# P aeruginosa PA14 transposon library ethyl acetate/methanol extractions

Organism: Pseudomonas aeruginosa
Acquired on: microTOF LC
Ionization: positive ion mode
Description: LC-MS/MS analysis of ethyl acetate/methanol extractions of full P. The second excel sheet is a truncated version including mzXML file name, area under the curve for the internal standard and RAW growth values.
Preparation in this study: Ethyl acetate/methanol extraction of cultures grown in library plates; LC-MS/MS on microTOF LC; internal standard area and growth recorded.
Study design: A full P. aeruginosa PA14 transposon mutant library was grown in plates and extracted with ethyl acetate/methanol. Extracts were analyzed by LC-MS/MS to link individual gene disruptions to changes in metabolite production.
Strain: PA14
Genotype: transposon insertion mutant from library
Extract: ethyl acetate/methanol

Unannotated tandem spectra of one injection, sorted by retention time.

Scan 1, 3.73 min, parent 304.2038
287.184 | 29
286.183 | 100
284.164 | 17
224.115 | 13
211.104 | 11
203.096 | 12
188.079 | 12
177.074 | 10
176.070 | 11
175.069 | 33
174.084 | 12
159.068 | 35
158.055 | 11
149.083 | 10

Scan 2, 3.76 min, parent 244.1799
242.156 | 39
186.088 | 8
185.082 | 9
184.074 | 22
175.063 | 21
174.067 | 6
173.085 | 11
172.077 | 39
160.069 | 6
159.068 | 100
158.061 | 10
147.075 | 12
121.047 | 5
118.065 | 6

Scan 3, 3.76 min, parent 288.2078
286.183 | 26
271.186 | 17
270.186 | 100
212.108 | 8
199.096 | 13
198.093 | 20
184.074 | 23
183.066 | 10
175.063 | 18
172.075 | 11
162.057 | 6
161.074 | 7
160.074 | 7
159.068 | 48

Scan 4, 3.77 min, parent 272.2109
270.188 | 100
198.085 | 13
188.070 | 9
186.093 | 10
185.080 | 32
184.076 | 69
175.061 | 11
174.079 | 11
173.087 | 20
172.076 | 34
168.079 | 17
160.071 | 9
159.068 | 54
146.059 | 9

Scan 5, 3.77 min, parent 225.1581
211.138 | 22
210.125 | 71
208.077 | 21
207.057 | 40
195.100 | 55
191.107 | 19
182.096 | 21
181.074 | 23
180.066 | 28
179.060 | 100
168.081 | 18
150.105 | 17
133.067 | 22
105.077 | 26

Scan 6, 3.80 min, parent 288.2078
286.184 | 34
271.190 | 16
270.186 | 100
199.093 | 6
198.092 | 25
188.079 | 6
186.091 | 17
185.084 | 6
184.080 | 34
175.065 | 16
172.076 | 23
160.073 | 9
159.069 | 58
158.061 | 12

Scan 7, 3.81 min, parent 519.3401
261.170 | 15
260.166 | 100
259.151 | 4
258.151 | 17

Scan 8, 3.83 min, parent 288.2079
286.183 | 100
271.185 | 13
270.190 | 35
212.106 | 27
198.092 | 66
184.079 | 69
176.067 | 14
175.062 | 18
172.073 | 33
162.059 | 13
159.072 | 63
158.063 | 23
147.069 | 18
144.059 | 13

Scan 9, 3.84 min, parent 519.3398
261.170 | 20
260.166 | 100
259.150 | 8
258.147 | 27
162.055 | 4
159.067 | 7

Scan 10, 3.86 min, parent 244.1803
242.157 | 25
200.111 | 3
187.093 | 3
186.087 | 12
185.085 | 24
184.077 | 42
173.082 | 8
172.078 | 37
170.065 | 4
168.082 | 5
160.073 | 22
159.070 | 100
158.062 | 5

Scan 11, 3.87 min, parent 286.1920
200.077 | 37
199.094 | 44
198.092 | 55
197.081 | 27
189.072 | 24
186.089 | 35
184.077 | 43
176.075 | 24
175.065 | 22
174.060 | 25
172.079 | 30
162.058 | 17
160.075 | 19
159.069 | 100

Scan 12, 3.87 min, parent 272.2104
270.185 | 69
212.118 | 9
199.098 | 11
198.093 | 19
186.091 | 17
185.082 | 50
184.077 | 56
183.070 | 11
176.069 | 9
175.065 | 20
173.082 | 9
172.077 | 78
168.081 | 21
159.070 | 100

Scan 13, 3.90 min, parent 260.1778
200.107 | 4
189.078 | 8
188.073 | 23
186.092 | 31
176.070 | 14
175.065 | 100
172.078 | 17
162.057 | 20
160.072 | 9
159.070 | 65
158.061 | 10
147.070 | 26
146.062 | 15
130.066 | 8

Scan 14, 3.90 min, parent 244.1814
173.083 | 9
172.076 | 37
160.074 | 12
159.070 | 100
158.058 | 4
130.065 | 4

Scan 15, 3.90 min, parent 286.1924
268.161 | 22
240.138 | 29
212.105 | 28
199.094 | 27
198.095 | 92
188.071 | 37
186.086 | 19
185.085 | 26
184.076 | 52
175.066 | 60
172.074 | 39
160.075 | 32
159.069 | 100
158.062 | 24

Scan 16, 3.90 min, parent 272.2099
270.185 | 100
235.116 | 6
198.097 | 19
187.094 | 5
186.092 | 41
185.085 | 26
184.075 | 57
175.061 | 11
173.085 | 6
172.076 | 41
161.075 | 6
160.071 | 17
159.068 | 93
158.061 | 15

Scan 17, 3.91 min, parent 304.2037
287.178 | 12
286.184 | 100
200.068 | 6
198.094 | 29
188.074 | 8
185.090 | 8
184.078 | 9
183.072 | 13
176.073 | 19
175.064 | 9
172.080 | 15
162.054 | 11
159.070 | 26
147.075 | 8

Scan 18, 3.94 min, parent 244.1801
201.075 | 7
200.064 | 8
188.069 | 18
187.057 | 8
186.056 | 24
175.070 | 7
173.076 | 17
172.073 | 40
160.068 | 23
159.070 | 100
158.063 | 20
154.074 | 9
146.064 | 9
70.071 | 8

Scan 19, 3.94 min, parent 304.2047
287.182 | 18
286.181 | 100
199.101 | 8
198.095 | 16
188.067 | 8
184.077 | 23
177.073 | 7
175.061 | 13
172.076 | 9
162.055 | 7
160.076 | 7
159.069 | 13
158.067 | 7
146.064 | 11

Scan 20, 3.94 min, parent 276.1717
274.180 | 72
202.081 | 24
189.079 | 10
188.069 | 12
186.093 | 7
178.054 | 7
176.067 | 13
175.064 | 100
174.050 | 7
172.078 | 8
162.057 | 11
159.070 | 12
147.070 | 11
146.060 | 10

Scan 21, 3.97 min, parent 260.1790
188.072 | 11
187.097 | 6
186.093 | 50
176.069 | 9
175.065 | 38
173.083 | 7
172.078 | 37
162.057 | 27
160.073 | 15
159.071 | 100
158.062 | 17
147.070 | 9
146.061 | 6
144.046 | 6

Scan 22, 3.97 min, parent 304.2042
287.187 | 12
286.182 | 100
199.097 | 6
188.069 | 9
186.060 | 10
184.071 | 7
175.063 | 42
174.058 | 10
170.063 | 5
162.066 | 5
160.061 | 5
159.071 | 16
146.058 | 8
132.048 | 4

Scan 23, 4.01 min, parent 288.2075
286.180 | 100
200.107 | 18
198.093 | 48
188.070 | 22
186.086 | 41
185.079 | 13
184.078 | 37
183.070 | 14
176.070 | 14
175.061 | 42
172.073 | 26
159.070 | 57
158.063 | 33
146.059 | 15

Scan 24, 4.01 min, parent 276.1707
274.188 | 38
273.206 | 7
202.092 | 20
188.073 | 21
178.051 | 6
176.066 | 11
175.064 | 100
172.064 | 5
162.057 | 6
160.075 | 5
159.073 | 10
147.070 | 8
146.062 | 7
132.046 | 9

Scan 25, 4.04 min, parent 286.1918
214.088 | 15
198.091 | 46
196.079 | 16
188.074 | 26
186.083 | 43
185.081 | 15
184.075 | 55
183.068 | 34
175.064 | 72
172.078 | 46
162.058 | 28
160.075 | 21
159.069 | 100
158.059 | 26

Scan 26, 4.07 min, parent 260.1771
258.158 | 7
189.078 | 7
188.071 | 23
186.058 | 5
176.068 | 17
175.065 | 100
159.069 | 5
147.069 | 22
146.061 | 13
130.067 | 4

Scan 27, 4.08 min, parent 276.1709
274.181 | 48
273.205 | 6
202.088 | 13
189.079 | 5
188.074 | 19
186.091 | 7
178.045 | 4
176.066 | 23
175.064 | 100
172.077 | 8
162.054 | 12
159.069 | 16
147.067 | 11
146.063 | 7

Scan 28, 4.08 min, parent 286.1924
240.135 | 16
212.108 | 19
198.091 | 80
188.068 | 19
186.085 | 32
185.082 | 15
184.077 | 51
183.066 | 51
175.063 | 71
172.077 | 17
162.055 | 54
160.077 | 19
159.070 | 100
158.064 | 25

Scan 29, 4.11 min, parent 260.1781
189.079 | 6
188.072 | 24
186.058 | 6
176.068 | 19
175.066 | 100
147.070 | 23
146.061 | 16

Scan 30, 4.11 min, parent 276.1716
274.182 | 100
273.206 | 6
203.097 | 8
202.087 | 11
189.079 | 6
188.071 | 23
176.066 | 21
175.065 | 92
173.084 | 12
172.077 | 14
162.056 | 10
159.069 | 21
147.070 | 13
146.065 | 12
